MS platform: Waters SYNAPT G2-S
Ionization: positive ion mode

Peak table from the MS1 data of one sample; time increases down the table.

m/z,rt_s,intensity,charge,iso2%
356.070,975,4.2e3,-,-
416.036,975,2.3e3,-,-
764.214,975,1.1e3,-,-
689.190,980,1.3e3,-,-
357.011,983,2.1e3,-,-
102.092,988,1.3e3,-,-
266.998,992,2.8e3,-,-
550.626,996,6.2e3,1,9
371.064,996,1.9e3,-,-
664.453,996,1.4e3,1,-
355.069,1000,1.1e4,-,-
297.045,1000,1.9e3,-,-
209.165,1008,2.3e3,-,-
283.175,1008,1.3e3,-,-
763.215,1012,3.2e3,-,-
538.161,1012,2.5e3,-,-
612.180,1020,1.1e4,1,-
758.218,1025,5.6e4,-,-
611.182,1025,1.5e4,-,-
803.240,1025,1.1e3,-,-
503.105,1028,1.7e3,-,-
684.200,1037,5.7e4,-,-
759.219,1037,3.9e4,-,-
610.182,1037,2.5e4,-,-
761.217,1037,1.5e4,1,-
536.163,1037,6.1e3,1,-
310.200,1037,2.0e3,-,-
688.197,1040,5.7e3,-,-
195.157,1040,1.1e3,-,-
685.201,1053,3.6e4,-,-
689.197,1053,2.3e3,1,-
802.252,1053,1.3e3,-,-
750.519,1053,1.1e3,1,-
686.199,1057,2.9e4,-,-
760.217,1065,3.2e4,-,-
614.178,1065,2.2e3,-,-
308.185,1069,2.4e3,-,-
206.117,1074,1.2e3,-,-
195.157,1074,1.2e3,-,-
125.071,1077,1.4e3,-,-
687.198,1082,1.2e4,-,-
346.309,1082,1.1e3,-,-
763.225,1085,1.3e3,-,-
124.087,1097,1.4e3,-,-
327.078,1102,1.1e3,-,-
371.227,1102,1.1e3,-,-
514.532,1114,3.1e3,-,-
133.086,1122,1.4e3,-,-
722.506,1130,2.4e3,-,-
348.324,1134,1.2e3,-,-
327.200,1139,1.4e3,-,-
285.334,1154,1.4e3,-,-
706.127,1171,1.5e3,-,-
415.038,1174,1.9e3,-,-
515.536,1179,1.5e3,-,-
752.232,1187,1.6e3,-,-
537.165,1202,1.7e3,-,-
727.226,1227,1.9e3,-,-
726.226,1247,2.2e3,-,-
153.090,1247,1.5e3,-,-
804.240,1247,1.4e3,1,-
707.134,1300,1.4e3,-,-
285.334,1341,1.1e3,-,-
782.153,1361,1.3e3,-,-
837.228,1365,1.2e3,-,-
453.208,1397,1.3e3,-,-
160.902,1401,1.1e3,-,-
752.231,1409,1.2e3,1,-
